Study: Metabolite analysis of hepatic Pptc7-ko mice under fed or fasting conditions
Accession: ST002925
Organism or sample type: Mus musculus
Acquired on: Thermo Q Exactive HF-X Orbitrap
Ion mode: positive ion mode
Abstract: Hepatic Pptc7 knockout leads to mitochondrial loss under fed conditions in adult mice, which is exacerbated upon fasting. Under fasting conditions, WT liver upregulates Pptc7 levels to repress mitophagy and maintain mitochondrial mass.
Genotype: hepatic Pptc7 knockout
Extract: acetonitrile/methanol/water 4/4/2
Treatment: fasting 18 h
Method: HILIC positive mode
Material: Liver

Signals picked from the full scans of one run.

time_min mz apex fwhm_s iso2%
12.00 96.9281 1.4e6 6 -
12.00 112.8959 1.0e6 12 -
12.00 192.9063 3.5e5 9 -
12.00 308.8494 3.1e5 7 -
12.00 348.8064 3.0e5 13 -
12.02 290.8830 3.0e6 8 29
12.02 372.8286 2.2e6 7 34
12.02 310.8283 1.0e6 8 -
12.02 335.8678 9.9e5 8 27
12.02 532.8443 7.7e5 6 -
12.02 334.8729 7.7e5 8 -
12.02 408.8051 7.3e5 7 -
12.02 433.8451 4.8e5 7 36
12.02 568.7810 4.6e5 6 -
12.02 544.7602 4.4e5 9 49
12.02 392.9057 4.0e5 9 -
12.02 506.7824 3.8e5 7 -
12.02 386.8162 3.4e5 8 -
12.02 799.3853 3.4e5 9 -
12.02 764.7370 3.4e5 4 -
12.02 294.9291 3.3e5 12 -
12.02 348.7841 3.2e5 9 -
12.02 680.7466 3.1e5 6 60
12.02 312.8265 2.8e5 8 -
12.03 336.8891 1.9e6 7 -
12.03 140.9362 1.2e6 9 -
12.03 470.8055 9.6e5 6 42
12.03 250.8837 8.8e5 13 -
12.03 822.7781 6.5e5 4 56
12.03 434.8666 6.3e5 7 -
12.03 484.7932 6.3e5 8 44
12.03 630.8251 6.0e5 6 -
12.03 318.8782 5.9e5 7 -
12.03 666.7589 5.8e5 6 -
12.03 582.7703 4.6e5 7 47
12.03 486.8369 4.4e5 6 -
12.03 220.9010 3.9e5 8 -
12.03 531.8232 3.7e5 7 54
12.03 778.7239 3.7e5 6 65
12.03 530.8265 3.7e5 7 -
12.03 446.7615 3.5e5 7 -
12.03 239.8893 3.4e5 9 -
12.03 668.7583 3.3e5 6 -
12.03 629.7998 3.2e5 6 47
12.03 604.7575 3.1e5 6 -
12.04 238.9129 1.5e6 8 -
12.04 237.8912 1.5e6 9 -
12.04 724.8010 1.4e6 6 54
12.04 122.9245 5.2e5 10 -
12.04 114.8928 3.1e5 12 -
12.04 582.7162 2.9e5 8 62
12.05 141.9126 5.6e5 13 -
12.05 405.0220 5.4e5 4 -
12.05 138.9193 3.7e5 12 -
12.06 291.1545 3.0e6 5 -
12.06 329.1103 1.8e6 4 6
12.06 367.0663 1.1e6 4 16
12.06 806.8039 4.7e5 6 -
12.06 442.9782 4.3e5 4 -
12.07 610.8504 2.9e6 7 37
12.07 708.8273 8.8e5 6 49
12.08 454.8314 5.4e5 8 -
12.08 358.8526 3.3e5 6 -
12.08 516.8703 3.3e5 6 -
12.08 790.8299 3.0e5 5 -
12.08 650.7851 3.0e5 6 -
12.08 470.8630 2.9e5 5 -
12.08 418.8924 2.8e5 7 -
12.09 594.8765 2.3e6 5 32
12.09 356.8547 1.1e6 6 -
12.09 692.8533 8.9e5 4 43
12.09 78.9562 8.8e5 3 -
12.09 312.0604 8.4e5 4 -
12.09 320.9150 5.0e5 7 -
12.09 294.8545 4.7e5 6 -
12.09 552.8084 3.3e5 7 -
12.09 774.8564 3.2e5 4 -
12.10 274.9091 1.9e6 6 -
12.10 136.8351 4.6e5 2 -
12.10 392.8313 2.9e5 9 -
12.11 176.1279 2.8e6 6 -
12.11 137.0439 5.3e5 3 -
12.11 276.9074 4.3e5 6 -
12.12 578.9027 2.1e6 4 25
12.12 296.0865 8.7e5 4 -
12.12 660.9055 8.0e5 5 33
12.12 676.8795 6.5e5 5 35
12.12 438.8577 6.2e5 4 -
12.12 319.8942 5.3e5 6 -
12.12 742.9084 4.1e5 5 -
12.12 758.8826 3.6e5 4 -
12.12 536.8345 2.9e5 6 -
12.12 378.0686 2.8e5 3 -
12.13 562.9288 2.3e6 5 20
12.13 258.9353 2.0e6 6 13
12.13 196.8776 1.6e6 7 -
12.13 340.8808 1.4e6 5 21
12.13 161.9925 9.6e5 11 -
12.13 644.9315 8.9e5 7 -
12.13 453.1665 8.6e5 18 -
12.13 198.1098 7.6e5 5 -
12.13 422.8837 6.4e5 5 -
12.13 278.8805 4.4e5 5 -
12.13 504.8867 4.1e5 6 -
12.13 221.9173 3.9e5 7 -
12.13 303.9203 3.7e5 8 -
12.13 520.8603 3.6e5 5 -
12.13 618.8370 3.4e5 3 -
12.13 602.8635 3.3e5 4 -
12.13 280.1126 2.9e5 4 -
12.13 280.0916 3.0e5 8 -
12.14 78.9562 1.5e6 9 -
12.14 158.9218 1.4e6 15 -
12.15 546.9549 2.1e6 8 18
12.15 324.9069 1.6e6 8 15
12.15 406.9098 7.2e5 8 -
12.15 726.9348 3.8e5 7 -
12.15 586.8893 3.7e5 6 -
12.17 123.9407 7.0e5 14 -
12.17 205.9435 4.5e5 10 -
12.19 180.9036 1.3e6 12 -
12.19 628.9578 9.8e5 8 -
12.19 652.9186 3.7e5 6 -
12.19 146.9253 3.6e5 11 -
12.19 136.0480 3.0e5 15 -
12.19 530.9809 3.6e6 6 8
12.19 694.9866 8.7e5 6 14
12.19 287.9463 6.4e5 7 8
12.19 488.9128 5.8e5 8 -
12.19 710.9605 5.1e5 7 -
12.19 776.9898 4.4e5 5 -
12.19 843.0183 3.0e5 4 -
12.19 792.9634 2.8e5 7 -
12.21 242.9614 2.8e6 8 8
12.21 597.0099 2.6e6 5 4
12.21 308.9329 2.5e6 7 8
12.21 612.9837 1.8e6 6 10
12.21 228.0215 1.8e6 6 -
12.21 390.9358 1.4e6 7 10
12.21 679.0128 1.1e6 5 6
12.21 472.9390 9.3e5 7 7
12.21 554.9420 8.0e5 5 10
12.21 761.0155 5.6e5 4 -
12.21 570.9158 5.5e5 7 -
12.21 636.9450 5.5e5 5 -
12.21 246.9327 5.5e5 6 -
12.21 254.9823 4.6e5 6 -
12.21 328.9353 3.2e5 5 -
12.21 250.1021 3.1e5 4 -
12.21 344.9095 3.1e5 7 -
12.21 250.9486 3.0e5 7 -
12.21 718.9479 2.9e5 5 -
12.21 353.9752 2.8e5 5 -
12.21 226.9874 3.5e6 6 -
12.21 292.9590 3.2e6 5 -
12.21 123.0553 3.1e6 61 -
12.21 142.9479 1.7e6 9 -
12.21 164.9298 1.6e6 7 -
12.21 374.9620 1.5e6 5 -
12.21 456.9650 1.1e6 5 -
12.21 538.9683 8.1e5 5 -
12.21 685.4344 8.1e5 7 12
12.21 271.9724 6.9e5 6 -
12.21 168.0992 6.8e5 6 -
12.21 140.0680 6.1e5 21 -
12.21 262.9065 5.8e5 9 -
12.21 189.9695 5.5e5 7 -
12.21 620.9712 5.1e5 4 -
12.21 344.9839 3.6e5 8 -
12.21 702.9737 3.4e5 4 -
12.21 266.9225 3.2e5 8 -
12.24 107.9670 8.0e5 9 -
12.24 183.9743 7.0e5 9 -
12.24 148.9931 4.7e5 9 -
12.28 262.9813 3.0e5 14 -
12.37 389.1312 1.0e6 5 3
12.41 100.0873 2.5e6 15 -
12.41 90.0918 2.9e5 13 -
12.42 176.1278 2.9e5 11 -
12.43 162.1121 7.2e5 9 -
12.43 106.0865 6.2e5 9 -
12.43 110.0714 3.7e5 11 -
12.43 138.0579 3.7e5 9 -
12.43 111.0554 3.4e5 9 -
12.43 245.0562 2.9e5 6 -
12.44 223.0742 2.4e6 7 4
12.44 88.0761 1.2e6 11 -
12.44 118.0863 6.8e5 13 -
12.44 101.0712 3.9e5 11 -
12.46 134.1173 6.5e5 27 -
12.46 204.1227 6.1e5 12 -
12.46 276.1548 4.1e5 5 -
12.46 125.9377 3.9e5 12 -
12.46 320.0203 3.7e5 7 -
12.47 86.9090 2.0e6 6 -
12.47 146.0187 1.4e6 35 -
12.50 277.0823 1.3e6 4 -
12.50 293.0561 5.6e5 4 -
12.50 299.0640 2.8e5 4 -
12.51 86.9090 1.8e6 9 -
12.51 663.4526 1.5e6 139 -
12.52 159.6374 1.1e6 6 -
12.55 182.1147 2.4e6 9 -
12.55 159.1043 4.2e5 8 -
12.56 222.0045 3.7e5 64 -
12.56 142.0859 2.8e5 12 -
12.57 161.1300 3.5e6 14 -
12.57 160.6321 4.9e5 5 -
12.57 88.0760 4.9e5 4 -
12.57 198.0887 3.8e5 8 -
12.58 101.0600 2.8e6 13 -
12.58 276.1910 3.0e5 8 -
12.59 160.0262 5.6e5 6 -
12.60 160.0005 2.3e6 3 -
12.60 124.0869 6.2e5 33 -
12.60 238.1101 3.0e5 17 -
12.61 123.0553 2.5e6 11 -
12.61 181.0282 1.9e6 547 -
12.61 160.6298 1.1e6 5 -
12.61 664.4561 6.6e5 140 -
12.61 160.2382 4.6e5 5 -
12.62 116.0707 3.2e5 46 -
12.63 84.9117 2.3e6 8 -
12.63 335.0629 3.0e5 5 -
12.64 74.0969 8.7e5 23 -
12.64 222.0546 4.0e5 318 -
12.66 104.1072 3.6e6 17 -
12.66 88.0761 9.8e5 6 -
12.66 186.0519 4.1e5 4 -
12.66 111.0918 3.3e5 29 -
12.67 272.0170 3.0e5 136 -
12.71 106.0864 5.2e5 7 -
12.71 274.2735 4.7e5 201 -
12.72 241.1291 3.2e5 7 -
12.72 130.1589 3.1e5 52 -
12.74 136.0615 7.1e5 3 -
12.75 288.2893 2.8e5 385 -
12.77 134.1174 6.1e5 173 -
12.80 110.0714 4.9e5 10 -
12.81 136.9400 3.5e5 23 -
12.82 105.0426 2.6e6 374 -
12.82 138.0578 7.7e5 10 -
12.82 111.0554 4.8e5 16 -
12.82 118.1227 4.8e5 40 -
12.84 101.0712 4.6e5 15 -
12.85 116.1071 2.9e5 14 -
12.88 90.0917 4.0e5 20 -
12.88 120.0476 4.0e5 10 -
12.89 225.2069 4.6e5 156 -
12.89 230.2475 3.5e5 239 -
12.89 455.1621 3.1e5 6 -
12.90 138.0579 1.3e6 5 -
12.90 162.1121 9.0e5 121 -
12.90 124.0869 6.0e5 6 -
12.90 69.0453 3.0e5 23 -
12.92 283.0450 1.3e6 3 -
12.92 185.9900 1.2e6 5 -
12.92 205.0346 9.2e5 4 -
12.92 143.0295 6.9e5 5 -
12.92 305.0268 6.6e5 3 -
12.92 201.9639 4.2e5 5 -
12.92 179.9820 4.0e5 5 -
12.92 116.1071 3.2e5 8 -
12.93 170.0921 5.6e5 63 -
12.93 721.5056 4.4e5 52 -
13.01 106.0865 8.7e5 248 -
13.02 101.0713 4.8e5 82 -
13.02 95.0607 2.8e5 15 -
13.03 100.0873 3.0e6 109 -
13.03 84.9117 3.3e5 14 -
13.04 74.0606 5.6e5 297 -
13.06 69.0453 2.8e5 6 -
13.08 112.0871 7.0e5 22 -
13.09 156.0419 1.6e6 6 -
13.17 104.0709 3.7e5 17 -
13.21 124.0869 5.8e5 199 -
13.21 111.0555 5.5e5 85 -
13.22 425.0437 6.3e5 8 4
13.24 170.0573 3.0e5 6 -
13.28 118.1227 4.3e5 101 -
13.36 110.0715 1.1e6 112 -
13.39 196.0730 3.7e5 6 -
13.40 130.1590 2.8e5 70 -
13.41 204.1228 9.4e5 130 -
13.50 249.0631 7.1e5 7 -
13.55 108.0559 3.7e5 92 -
13.56 88.0762 3.3e6 377 -
13.67 157.0799 5.9e5 109 -
13.85 104.0710 3.0e5 224 -
13.90 233.1492 3.3e6 4 1
13.90 144.1017 5.5e5 6 -
13.92 194.0574 8.3e5 8 -
13.98 685.4346 4.9e5 197 -
13.98 345.0774 4.3e5 8 -
14.06 107.9670 3.2e5 22 -
14.07 296.1157 2.9e5 15 -
14.19 246.1557 9.2e5 7 -
14.21 232.1400 3.3e5 7 -
14.31 284.0321 1.0e6 6 -
14.31 222.0288 6.7e5 6 7
14.31 262.0502 4.7e5 6 -
14.31 362.0091 3.4e5 6 -
14.32 102.0917 1.6e6 8 -
14.32 367.1387 3.2e5 6 -
14.33 120.1020 8.1e5 9 -
14.37 101.0713 4.2e5 109 -
14.52 108.0559 2.9e5 48 -
14.55 79.9902 3.2e5 134 -
14.57 250.0931 5.9e5 18 -
14.63 400.1475 1.8e6 18 -
14.63 298.0964 6.5e5 20 -
14.63 401.1377 4.1e5 18 -
14.63 354.1224 2.9e5 19 -
14.67 203.1388 3.1e5 9 9
14.85 118.1228 3.7e5 154 -
14.86 375.2232 7.3e5 6 -
15.08 218.1496 2.2e6 7 -
15.13 132.0767 1.4e6 176 -
15.13 232.1401 8.2e5 7 -
15.13 126.0219 5.6e5 213 -
15.15 295.1496 8.1e5 14 -
15.34 484.2760 1.2e6 12 4
15.34 242.6416 1.1e6 14 -
15.40 357.1221 1.0e6 17 4
15.51 177.1231 2.6e6 34 -
15.77 96.0448 3.1e5 145 -
16.15 116.0708 3.1e5 58 -
16.16 69.0453 3.6e5 185 -
16.17 90.0918 4.5e5 262 -
16.18 204.1472 5.9e5 13 -
16.19 204.1339 9.0e5 9 -
16.19 221.1492 5.3e5 9 -
16.19 158.1286 3.3e5 13 -
16.23 69.0454 3.5e5 66 -
16.29 124.0871 3.7e5 72 -
16.37 126.0221 4.5e5 122 -
16.39 139.0576 3.0e5 9 -
16.49 309.1654 8.8e5 12 -
16.49 190.1186 4.9e5 10 -
16.63 272.1716 5.3e5 11 -
16.72 139.0577 2.8e5 13 -
16.77 144.9820 7.6e5 371 -
16.77 146.9802 3.5e5 367 -
16.91 147.1128 9.4e5 12 -
16.91 174.1237 5.4e5 13 -
17.11 128.1071 3.7e5 10 6
17.20 139.0577 3.0e5 28 -
17.23 96.0449 3.3e5 71 -
17.29 99.0921 1.9e6 10 -
17.30 102.0918 2.4e6 9 -
17.30 129.1023 9.4e5 12 -
17.30 100.0761 4.5e5 11 -
17.30 148.1101 4.3e5 8 -
17.30 134.0943 4.0e5 10 -
17.30 97.0765 3.2e5 17 -
17.30 85.0653 2.9e5 8 -
17.31 191.0766 5.0e5 10 -
17.32 70.0658 3.4e6 10 -
17.32 101.0714 4.0e5 155 -
17.32 90.0918 3.8e5 3 -
17.33 85.0766 8.3e5 11 -
17.35 104.1074 6.8e5 4 -
17.35 69.0454 3.9e5 70 -
17.38 100.0874 5.9e5 176 -
17.39 118.1229 3.0e5 204 -
17.43 118.0865 2.0e6 485 -
17.49 139.0576 3.4e5 15 -
17.60 124.0871 3.1e5 70 -
17.77 164.0739 3.7e6 19 5
17.78 102.0554 1.6e6 20 -
17.99 113.1075 3.1e5 319 -
18.04 113.1076 4.8e5 14 -
18.06 130.0864 2.9e6 11 -
18.06 116.1073 4.8e5 19 -
18.06 162.1260 2.8e5 11 -
18.07 84.0814 1.3e6 12 -
18.07 98.0969 9.5e5 11 -
18.11 104.1074 1.0e6 75 -
18.16 74.0607 4.0e5 243 -
18.65 169.9857 5.7e5 3 -
18.66 247.1784 5.0e5 12 -
18.66 69.0454 3.6e5 14 -
18.67 123.5944 8.0e5 12 -
18.69 139.0577 3.7e5 76 -
18.92 205.1546 1.9e6 22 -
19.18 120.0114 2.8e5 196 -
19.22 136.0482 3.7e5 75 -
19.28 260.1967 5.9e5 17 -
19.33 357.2494 1.2e6 25 3
19.39 179.1283 8.6e5 27 -
19.40 144.1019 2.6e6 12 -
19.42 72.0814 6.1e5 19 -
19.63 136.0482 3.7e5 15 -
19.68 126.0221 3.8e5 85 -
19.75 216.0354 4.0e5 232 -
20.05 175.1441 1.8e6 21 -
20.10 126.0551 3.0e5 142 -
20.11 120.9664 4.5e5 106 -
20.11 86.0970 3.5e5 265 -
20.11 136.9402 2.8e5 58 -
